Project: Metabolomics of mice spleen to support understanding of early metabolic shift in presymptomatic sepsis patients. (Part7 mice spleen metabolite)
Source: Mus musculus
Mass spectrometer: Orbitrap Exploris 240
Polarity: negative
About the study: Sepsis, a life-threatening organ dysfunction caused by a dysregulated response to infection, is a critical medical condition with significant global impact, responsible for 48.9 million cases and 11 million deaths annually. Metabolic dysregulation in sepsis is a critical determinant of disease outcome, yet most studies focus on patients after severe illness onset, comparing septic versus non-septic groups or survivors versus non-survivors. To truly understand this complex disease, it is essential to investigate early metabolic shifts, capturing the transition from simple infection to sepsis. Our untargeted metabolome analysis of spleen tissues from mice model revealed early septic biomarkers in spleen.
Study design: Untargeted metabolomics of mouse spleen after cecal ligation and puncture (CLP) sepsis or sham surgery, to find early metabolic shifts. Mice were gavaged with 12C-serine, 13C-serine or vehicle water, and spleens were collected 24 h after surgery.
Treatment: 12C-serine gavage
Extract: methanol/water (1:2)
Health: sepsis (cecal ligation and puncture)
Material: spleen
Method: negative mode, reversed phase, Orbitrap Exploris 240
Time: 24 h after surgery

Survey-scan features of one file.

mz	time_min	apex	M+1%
347.832	0.06	9.2e4	-
132.868	0.10	4.0e5	-
157.899	0.11	1.0e5	-
209.834	0.11	9.1e4	-
207.837	0.12	2.8e5	-
201.889	0.12	1.8e5	-
197.808	0.12	5.5e4	-
205.840	0.13	2.8e5	-
219.845	0.13	1.8e5	-
163.847	0.13	1.3e5	-
161.850	0.13	1.3e5	-
203.886	0.13	1.0e5	-
169.925	0.14	1.2e5	-
159.897	0.14	6.3e4	-
167.928	0.18	3.6e5	-
188.942	0.19	5.6e4	-
334.880	0.20	5.2e4	-
348.859	0.21	2.3e5	-
232.931	0.21	8.6e4	-
138.860	0.21	6.9e4	-
148.919	0.21	6.8e4	-
656.715	0.23	2.4e5	27
465.787	0.23	2.0e5	39
511.793	0.23	2.0e5	26
150.983	0.23	8.3e4	-
330.887	0.23	7.1e4	-
184.957	0.23	7.0e4	-
611.718	0.23	6.8e4	28
654.720	0.23	5.6e4	-
98.907	0.24	3.9e5	-
494.790	0.24	1.5e5	22
100.905	0.24	1.2e5	-
349.868	0.24	1.1e5	-
554.719	0.24	6.9e4	33
262.858	0.24	6.4e4	-
525.809	0.24	5.8e4	-
316.870	0.24	5.3e4	-
180.900	0.25	3.0e5	-
136.910	0.25	2.1e5	-
307.856	0.25	2.1e5	-
326.830	0.25	1.6e5	12
308.864	0.25	1.6e5	-
144.943	0.25	1.5e5	-
338.859	0.25	1.3e5	-
482.790	0.25	8.5e4	24
334.864	0.25	8.3e4	-
138.907	0.25	8.2e4	-
145.941	0.25	8.1e4	-
188.933	0.25	7.9e4	-
362.875	0.25	7.6e4	34
121.913	0.25	7.2e4	-
346.865	0.25	6.9e4	-
298.835	0.25	6.4e4	-
100.904	0.25	6.3e4	-
100.953	0.25	6.3e4	-
335.862	0.25	6.2e4	-
102.934	0.26	1.1e5	-
274.859	0.26	9.8e4	16
498.785	0.26	6.8e4	-
263.866	0.26	5.4e4	-
344.866	0.30	2.4e5	-
232.764	0.30	1.8e5	-
100.905	0.30	1.1e5	-
230.766	0.30	1.1e5	-
416.797	0.30	8.3e4	-
128.878	0.30	7.7e4	-
138.860	0.30	7.4e4	-
328.827	0.30	6.5e4	-
337.861	0.30	6.1e4	-
210.884	0.30	5.8e4	-
234.761	0.31	1.2e5	-
159.887	0.31	6.7e4	-
157.872	0.34	4.4e5	-
98.907	0.34	2.2e5	-
159.869	0.34	1.1e5	-
178.880	0.34	6.7e4	-
334.838	0.36	1.3e5	-
102.949	0.39	3.7e5	-
461.795	0.39	1.4e5	-
116.928	0.43	1.6e5	-
463.794	0.53	1.3e5	-
221.842	0.55	1.1e5	-
89.024	0.60	2.3e5	-
315.864	0.61	1.1e5	-
123.902	0.62	1.8e5	-
352.853	0.62	8.0e4	-
102.933	0.73	8.1e4	-
102.949	0.75	2.9e5	-
173.926	0.77	9.4e4	-
85.947	0.77	6.4e4	-
122.894	0.77	5.4e4	-
205.840	0.78	4.7e5	-
207.837	0.78	4.5e5	-
187.874	0.78	2.3e5	-
129.936	0.78	2.0e5	14
123.902	0.78	1.9e5	-
161.850	0.78	1.8e5	-
100.934	0.78	1.8e5	-
163.847	0.78	1.8e5	-
209.834	0.78	1.6e5	-
238.875	0.78	1.1e5	-
123.878	0.78	1.1e5	-
148.879	0.78	8.2e4	-
265.890	0.78	7.6e4	-
197.808	0.78	6.6e4	-
228.846	0.78	5.9e4	-
210.879	0.78	5.8e4	-
171.879	0.78	5.3e4	-
213.873	0.80	1.2e5	-
145.881	0.80	6.6e4	-
165.844	0.80	6.2e4	-
143.884	0.81	1.1e5	-
189.871	0.82	1.6e5	-
293.885	0.82	8.2e4	-
195.811	0.82	5.5e4	-
141.912	0.87	5.7e4	-
275.919	0.88	7.6e4	-
242.887	0.88	7.2e4	-
226.901	0.89	9.1e4	-
170.941	0.91	4.3e5	-
136.910	0.91	3.2e5	-
136.863	0.91	2.8e5	-
126.881	0.91	2.8e5	-
336.859	0.91	2.6e5	-
154.947	0.91	2.5e5	-
143.935	0.91	2.3e5	-
179.981	0.91	1.8e5	-
128.878	0.91	1.7e5	-
196.941	0.91	1.7e5	-
133.907	0.91	1.5e5	-
231.871	0.91	1.4e5	-
334.838	0.91	1.2e5	18
199.936	0.91	1.0e5	-
326.830	0.91	1.0e5	-
453.787	0.91	8.8e4	-
189.858	0.91	7.7e4	-
163.929	0.91	7.3e4	-
258.916	0.91	7.1e4	-
117.936	0.91	6.8e4	-
328.827	0.91	5.6e4	-
342.871	0.91	5.6e4	-
142.947	0.91	5.6e4	-
87.925	0.91	5.5e4	-
163.941	0.92	3.7e5	-
344.866	0.92	3.5e5	16
239.903	0.92	3.2e5	-
233.931	0.92	2.1e5	-
207.976	0.92	1.7e5	-
197.940	0.92	1.6e5	-
138.907	0.92	1.1e5	-
215.926	0.92	8.5e4	-
169.907	0.92	8.4e4	-
160.893	0.92	7.5e4	-
161.926	0.92	7.4e4	-
92.920	0.92	7.3e4	-
308.864	0.92	7.2e4	-
208.977	0.92	6.5e4	-
103.920	0.92	6.4e4	-
270.866	0.92	6.2e4	-
349.868	0.92	6.2e4	-
193.877	0.92	6.0e4	-
237.930	0.92	5.8e4	-
151.897	0.92	5.8e4	-
209.927	0.92	5.8e4	-
207.919	0.92	5.5e4	-
229.874	0.93	3.2e5	-
199.899	0.93	2.7e5	-
153.913	0.93	2.3e5	-
123.902	0.93	2.2e5	-
223.902	0.93	1.6e5	-
257.914	0.93	1.3e5	-
125.899	0.93	7.4e4	-
285.909	0.93	7.0e4	-
162.839	0.94	3.5e5	-
160.842	0.94	3.3e5	-
170.871	0.94	2.3e5	-
91.912	0.94	1.1e5	-
183.848	0.94	9.1e4	-
246.965	0.94	8.8e4	-
153.900	0.94	8.6e4	-
248.887	0.94	7.2e4	-
185.845	0.94	6.5e4	-
238.858	0.94	6.1e4	-
149.887	0.94	5.7e4	-
256.955	0.95	1.9e5	-
150.983	0.95	1.2e5	-
159.869	0.95	1.2e5	-
164.836	0.95	1.2e5	-
152.978	0.95	1.0e5	-
187.861	0.95	1.0e5	-
210.950	0.95	7.1e4	-
228.960	0.95	6.5e4	-
156.895	0.95	5.5e4	-
136.984	0.95	5.3e4	-
162.983	0.96	1.6e5	-
180.982	0.96	7.4e4	-
159.894	0.96	6.8e4	-
172.868	0.97	1.6e5	-
210.885	0.97	6.3e4	-
248.904	0.99	1.3e5	-
303.913	0.99	8.5e4	-
220.909	0.99	7.9e4	-
597.151	0.99	6.1e4	-
294.880	1.00	2.5e5	24
273.193	1.00	1.1e5	-
205.936	1.00	8.8e4	-
317.886	1.00	8.5e4	-
262.930	1.00	8.3e4	-
302.913	1.00	8.3e4	-
312.917	1.00	7.7e4	-
389.886	1.00	6.1e4	-
264.927	1.00	5.2e4	-
131.984	1.02	4.4e5	10
132.981	1.02	4.3e5	-
386.939	1.02	3.4e5	-
312.903	1.02	3.1e5	-
302.874	1.02	3.0e5	20
418.892	1.02	2.9e5	27
320.886	1.02	2.7e5	-
179.936	1.02	2.4e5	-
314.900	1.02	2.1e5	23
306.869	1.02	2.1e5	22
236.930	1.02	1.8e5	-
434.867	1.02	1.8e5	19
516.898	1.02	1.8e5	-
275.906	1.02	1.7e5	-
178.949	1.02	1.5e5	-
387.940	1.02	1.5e5	-
289.949	1.02	1.5e5	27
116.986	1.02	1.4e5	-
388.937	1.02	1.4e5	36
115.990	1.02	1.4e5	-
532.874	1.02	1.4e5	46
154.933	1.02	1.2e5	-
102.989	1.02	1.1e5	-
110.943	1.02	1.1e5	-
517.899	1.02	1.1e5	-
548.849	1.02	9.8e4	31
340.946	1.02	9.8e4	36
244.964	1.02	9.8e4	-
274.879	1.02	9.7e4	-
325.881	1.02	9.4e4	-
276.915	1.02	9.0e4	-
260.919	1.02	8.9e4	-
276.876	1.02	8.0e4	30
117.936	1.02	7.5e4	-
156.930	1.02	7.3e4	-
100.914	1.02	7.3e4	-
284.908	1.02	7.3e4	-
276.953	1.02	6.8e4	-
86.994	1.02	6.7e4	-
327.877	1.02	6.6e4	-
500.920	1.02	6.4e4	-
518.896	1.02	6.4e4	-
112.940	1.02	6.2e4	-
131.987	1.02	5.8e4	-
188.894	1.02	5.6e4	-
450.841	1.02	5.6e4	-
144.904	1.03	1.0e5	-
566.625	1.03	7.0e4	40
182.859	1.03	5.5e4	-
136.872	1.04	2.2e5	-
134.875	1.04	1.8e5	-
134.988	1.04	1.1e5	-
180.862	1.04	9.4e4	-
178.865	1.04	8.6e4	-
625.187	1.05	3.1e5	32
291.029	1.06	3.7e5	-
226.966	1.06	1.2e5	-
282.157	1.06	9.6e4	-
84.991	1.06	8.9e4	-
178.880	1.07	2.6e5	-
192.929	1.07	5.4e4	-
232.902	1.08	4.4e5	-
130.958	1.08	4.2e5	-
342.984	1.08	3.1e5	-
248.918	1.08	2.4e5	-
327.010	1.08	2.1e5	-
426.839	1.08	9.7e4	-
98.974	1.08	9.5e4	-
258.916	1.08	9.4e4	-
202.120	1.10	2.6e5	-
176.936	1.10	2.3e5	-
194.946	1.10	1.6e5	-
258.038	1.11	3.3e5	-
273.038	1.11	1.6e5	-
356.999	1.11	9.2e4	-
181.966	1.12	4.4e5	-
289.033	1.12	3.7e5	-
229.012	1.12	3.5e5	-
172.842	1.12	3.3e5	-
221.060	1.12	1.6e5	-
162.830	1.12	1.2e5	-
138.860	1.12	1.1e5	-
168.991	1.12	1.1e5	-
203.074	1.12	8.2e4	-
384.037	1.13	4.2e5	-
209.834	1.13	4.0e5	-
161.850	1.13	3.9e5	-
113.036	1.13	3.6e5	-
125.873	1.13	3.6e5	-
87.009	1.13	2.5e5	-
127.870	1.13	2.1e5	-
115.004	1.13	1.9e5	-
209.030	1.13	1.7e5	-
165.844	1.13	1.6e5	-
201.071	1.13	1.5e5	-
171.006	1.13	1.4e5	-
125.005	1.13	1.0e5	-
99.009	1.13	1.0e5	-
260.125	1.14	4.3e5	-
273.157	1.14	4.2e5	-
193.035	1.14	3.1e5	-
79.957	1.14	2.6e5	-
271.827	1.14	2.2e5	-
273.824	1.14	2.2e5	-
257.819	1.14	2.0e5	-
114.020	1.14	1.5e5	-
178.815	1.14	1.4e5	-
215.869	1.14	1.3e5	-
237.847	1.14	1.2e5	-
217.865	1.14	7.9e4	-
246.146	1.15	4.5e5	-
129.019	1.15	4.3e5	-
432.088	1.15	3.8e5	-
242.115	1.15	2.3e5	-
269.938	1.15	1.9e5	-
111.009	1.15	1.9e5	-
300.049	1.15	1.7e5	-
223.932	1.15	1.0e5	-
267.072	1.15	9.5e4	-
316.082	1.15	7.5e4	-
233.930	1.16	4.4e5	-
189.940	1.16	4.1e5	-
186.934	1.16	3.9e5	-
141.936	1.16	3.2e5	-
129.936	1.16	2.6e5	-
343.093	1.16	2.5e5	-
142.944	1.16	2.2e5	-
96.960	1.16	2.1e5	-
221.926	1.16	1.3e5	-
181.029	1.16	1.1e5	-
168.981	1.16	1.1e5	-
310.941	1.16	1.1e5	-
272.958	1.16	1.0e5	-
158.931	1.16	8.7e4	-
211.084	1.17	2.0e5	-
245.089	1.17	2.0e5	-
366.109	1.17	1.8e5	-
85.947	1.17	8.4e4	-
299.919	1.17	8.0e4	-
113.942	1.17	5.5e4	-
200.068	1.17	5.5e4	-
248.108	1.18	2.1e5	-
166.018	1.18	1.3e5	-
258.979	1.19	4.0e5	-
127.051	1.19	3.4e5	-
316.001	1.19	1.8e5	-
163.025	1.19	1.3e5	-
307.115	1.19	5.3e4	-
255.110	1.20	4.4e5	-
124.991	1.20	4.2e5	-
101.072	1.20	2.2e5	-
156.078	1.20	2.2e5	-
184.073	1.20	1.9e5	-
298.115	1.20	1.9e5	-
103.004	1.20	1.1e5	-
174.102	1.20	1.1e5	-
273.030	1.20	1.1e5	-
176.070	1.20	1.0e5	-
151.077	1.21	3.7e5	-
355.136	1.21	2.3e5	-
181.072	1.21	1.8e5	-
282.121	1.21	1.8e5	-
154.015	1.21	1.0e5	-
295.065	1.21	7.4e4	-
118.993	1.21	7.3e4	-
403.149	1.23	3.6e5	-
286.974	1.23	3.6e5	-
245.971	1.23	2.8e5	-
363.122	1.23	2.5e5	-
353.089	1.23	1.7e5	-
71.014	1.23	1.3e5	-
152.996	1.23	1.2e5	-
133.014	1.23	9.5e4	-
251.079	1.23	8.1e4	-
330.179	1.23	7.6e4	-
75.009	1.23	7.5e4	-
143.035	1.23	7.3e4	-
315.081	1.23	6.2e4	-
91.004	1.23	5.8e4	-
259.105	1.24	3.9e5	12
217.048	1.24	2.8e5	-
393.132	1.24	2.7e5	-
366.109	1.24	2.4e5	-
316.739	1.24	2.0e5	-
347.018	1.24	1.6e5	-
268.105	1.24	1.4e5	-
113.024	1.24	1.4e5	-
161.046	1.24	1.2e5	-
